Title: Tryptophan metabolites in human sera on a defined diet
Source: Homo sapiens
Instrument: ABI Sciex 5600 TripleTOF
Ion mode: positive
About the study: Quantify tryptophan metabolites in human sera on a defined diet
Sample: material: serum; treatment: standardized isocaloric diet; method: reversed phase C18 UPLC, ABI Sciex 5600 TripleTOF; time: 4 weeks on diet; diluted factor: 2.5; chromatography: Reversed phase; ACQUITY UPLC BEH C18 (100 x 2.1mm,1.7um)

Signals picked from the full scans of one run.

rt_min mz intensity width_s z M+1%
10.43 298.165 1.5e2 14 - -
10.43 310.269 1.5e2 14 - -
10.43 126.577 1.3e2 9 - -
10.43 223.192 1.2e2 18 - -
10.43 105.079 9.9e1 11 - -
10.43 141.103 9.5e1 18 - -
10.43 227.187 9.1e1 28 - -
10.43 234.007 8.5e1 57 - -
10.43 164.158 8.1e1 18 - -
10.43 171.096 7.9e1 39 - -
10.43 84.952 6.1e1 25 - -
10.43 240.117 5.8e1 18 - -
10.47 407.334 5.8e2 11 - -
10.47 163.163 2.8e2 9 - -
10.47 259.266 2.5e2 14 - -
10.47 81.075 1.9e2 12 - -
10.47 163.127 1.9e2 12 - -
10.47 209.175 1.5e2 32 - -
10.47 239.260 1.1e2 23 - -
10.47 180.086 1.0e2 12 - -
10.47 191.163 6.8e1 23 - -
10.50 252.184 6.3e2 14 - -
10.50 103.964 6.8e1 16 - -
10.54 167.933 9.6e1 18 - -
10.54 355.108 8.8e1 14 - -
10.54 205.145 5.6e1 18 - -
10.62 297.239 3.2e2 9 - -
10.62 366.265 2.9e2 71 - -
10.62 417.292 2.3e2 14 - -
10.70 321.202 6.3e2 18 - -
10.70 306.237 3.6e2 18 - -
10.70 353.288 2.4e2 16 - -
10.70 300.176 1.9e2 55 - -
10.70 441.301 1.8e2 30 - -
10.70 355.147 1.5e2 48 - -
10.70 364.252 1.1e2 16 - -
10.70 123.064 8.9e1 18 - -
10.70 351.217 8.8e1 28 - -
10.70 123.108 6.4e1 16 - -
10.73 130.061 3.0e2 21 - -
10.73 183.125 7.6e1 18 - -
10.73 144.116 6.7e1 11 - -
10.77 343.249 2.4e2 16 - -
10.77 279.123 1.9e2 90 - -
10.77 251.153 1.5e2 23 - -
10.81 153.105 6.3e2 9 - -
10.81 135.092 5.1e2 12 - -
10.81 107.093 4.3e2 11 - -
10.81 143.119 4.0e2 12 - -
10.81 355.250 3.5e2 9 - -
10.81 248.187 3.4e2 18 - -
10.81 188.074 1.8e2 18 - -
10.81 111.052 8.5e1 23 - -
10.85 415.279 4.2e2 23 - -
10.85 302.175 1.3e2 32 - -
10.89 323.217 2.6e2 18 - -
10.89 123.091 2.0e2 28 - -
10.89 203.126 1.7e2 7 - -
10.89 269.163 1.4e2 16 - -
10.89 235.119 1.4e2 23 - -
10.89 211.156 1.3e2 16 - -
10.89 125.997 5.2e1 34 - -
10.93 163.090 2.0e2 21 - -
10.93 179.124 1.4e2 30 - -
10.93 167.086 1.1e2 16 - -
10.96 329.232 2.7e2 23 - -
10.96 253.169 2.3e2 14 - -
11.00 367.337 4.2e2 14 - -
11.00 279.188 3.6e2 32 - -
11.00 455.278 3.1e2 23 1 28
11.00 165.106 2.7e2 11 - -
11.00 373.261 2.3e2 14 - -
11.00 427.244 1.6e2 23 - -
11.00 169.102 7.9e1 25 - -
11.00 110.969 7.1e1 16 - -
11.04 397.268 2.9e2 18 - -
11.04 219.194 2.4e2 16 - -
11.04 197.098 2.0e2 18 - -
11.04 199.115 1.6e2 7 - -
11.04 155.016 1.3e2 14 - -
11.04 236.963 1.2e2 25 - -
11.04 170.132 9.4e1 14 - -
11.04 156.980 8.2e1 51 - -
11.04 182.979 7.6e1 21 - -
11.04 195.156 7.1e1 30 - -
11.08 373.314 6.2e2 12 - -
11.08 355.303 5.9e2 9 - -
11.08 172.150 3.8e2 12 - -
11.08 153.140 3.3e2 9 - -
11.08 155.121 3.2e2 16 - -
11.08 128.962 2.2e2 18 - -
11.08 135.128 2.0e2 12 - -
11.08 210.131 2.0e2 28 - -
11.08 327.113 1.2e2 32 - -
11.08 122.974 1.1e2 18 - -
11.08 129.064 1.1e2 16 - -
11.08 163.127 1.0e2 37 - -
11.08 61.011 8.4e1 74 - -
11.08 145.967 8.1e1 25 - -
11.08 222.169 7.9e1 18 - -
11.08 271.290 7.8e1 25 - -
11.08 371.398 7.2e1 28 - -
11.08 97.071 6.0e1 21 - -
11.12 188.146 1.9e2 16 - -
11.12 249.174 1.5e2 32 - -
11.12 123.110 1.3e2 18 - -
11.12 191.123 9.5e1 14 - -
11.12 183.091 7.0e1 16 - -
11.16 371.357 1.9e2 78 - -
11.16 392.330 1.8e2 78 - -
11.16 300.176 1.7e2 18 - -
11.16 114.980 1.4e2 46 - -
11.16 447.342 1.4e2 23 - -
11.16 344.280 1.3e2 21 - -
11.16 323.183 1.2e2 23 - -
11.16 79.026 1.1e2 74 - -
11.16 271.182 1.0e2 46 - -
11.16 225.279 1.0e2 51 - -
11.16 151.126 8.4e1 32 - -
11.16 141.005 7.8e1 21 - -
11.16 147.128 7.3e1 25 - -
11.16 234.006 7.0e1 46 - -
11.16 99.051 6.5e1 18 - -
11.19 126.974 4.1e2 41 - -
11.19 129.080 1.9e2 18 - -
11.23 330.240 1.4e2 28 - -
11.23 307.185 1.3e2 23 - -
11.27 242.309 3.8e2 18 - -
11.27 131.978 6.5e1 18 - -
11.31 235.156 2.7e2 60 - -
11.31 179.160 2.7e2 14 - -
11.31 161.148 2.1e2 16 - -
11.31 326.268 2.0e2 32 - -
11.31 293.169 1.7e2 16 - -
11.31 368.281 1.4e2 37 - -
11.31 203.073 9.5e1 48 - -
11.31 251.191 8.9e1 28 - -
11.31 339.304 8.9e1 25 - -
11.31 342.135 7.6e1 28 - -
11.35 421.350 5.1e2 14 - -
11.35 389.295 4.5e2 18 - -
11.35 221.176 3.7e2 25 - -
11.35 237.172 3.6e2 21 - -
11.35 353.289 3.3e2 9 - -
11.35 345.263 2.5e2 25 - -
11.35 384.342 2.4e2 9 - -
11.35 209.136 2.2e2 14 - -
11.35 313.234 1.9e2 14 - -
11.35 279.260 1.8e2 21 - -
11.35 269.205 1.6e2 18 - -
11.35 239.261 1.3e2 16 - -
11.35 351.342 1.2e2 32 - -
11.35 428.371 1.2e2 25 - -
11.35 165.106 1.1e2 14 - -
11.35 354.233 1.1e2 21 - -
11.35 349.256 6.2e1 18 - -
11.39 367.338 4.0e2 16 - -
11.39 332.315 2.0e2 18 - -
11.39 97.973 1.3e2 32 - -
11.39 234.116 1.1e2 34 - -
11.50 309.199 3.8e2 25 - -
11.54 255.236 4.9e2 18 - -
11.54 427.281 2.8e2 21 - -
11.54 107.093 2.2e2 28 - -
11.54 372.143 1.1e2 34 - -
11.54 355.110 9.2e1 53 - -
11.58 56.968 2.2e2 16 - -
11.58 55.937 2.2e2 28 - -
11.58 53.847 1.6e2 113 - -
11.62 172.151 5.7e2 14 - -
11.62 145.942 5.2e2 14 - -
11.62 433.325 4.5e2 23 - -
11.62 89.946 4.5e2 25 - -
11.62 171.116 4.3e2 14 - -
11.62 195.121 4.0e2 14 - -
11.62 119.096 2.4e2 16 - -
11.62 104.017 2.2e2 14 - -
11.62 208.963 2.1e2 25 - -
11.62 94.973 1.4e2 30 - -
11.65 424.199 1.8e2 25 - -
11.65 416.261 1.6e2 30 - -
11.65 477.358 1.4e2 18 - -
11.65 381.321 8.4e1 25 - -
11.65 103.964 6.1e1 34 - -
11.69 181.103 3.7e2 7 - -
11.69 109.109 2.9e2 16 - -
11.69 95.092 2.8e2 14 - -
11.69 97.110 2.5e2 7 - -
11.69 273.281 2.3e2 7 - -
11.69 401.299 2.2e2 7 - -
11.69 111.089 2.1e2 7 - -
11.69 111.125 1.7e2 14 - -
11.69 235.158 1.6e2 21 - -
11.69 351.216 1.4e2 18 - -
11.69 241.204 1.3e2 21 - -
11.69 81.076 1.3e2 32 - -
11.69 137.107 1.2e2 16 - -
11.69 465.498 1.1e2 30 - -
11.69 395.375 9.5e1 34 - -
11.69 97.072 8.3e1 14 - -
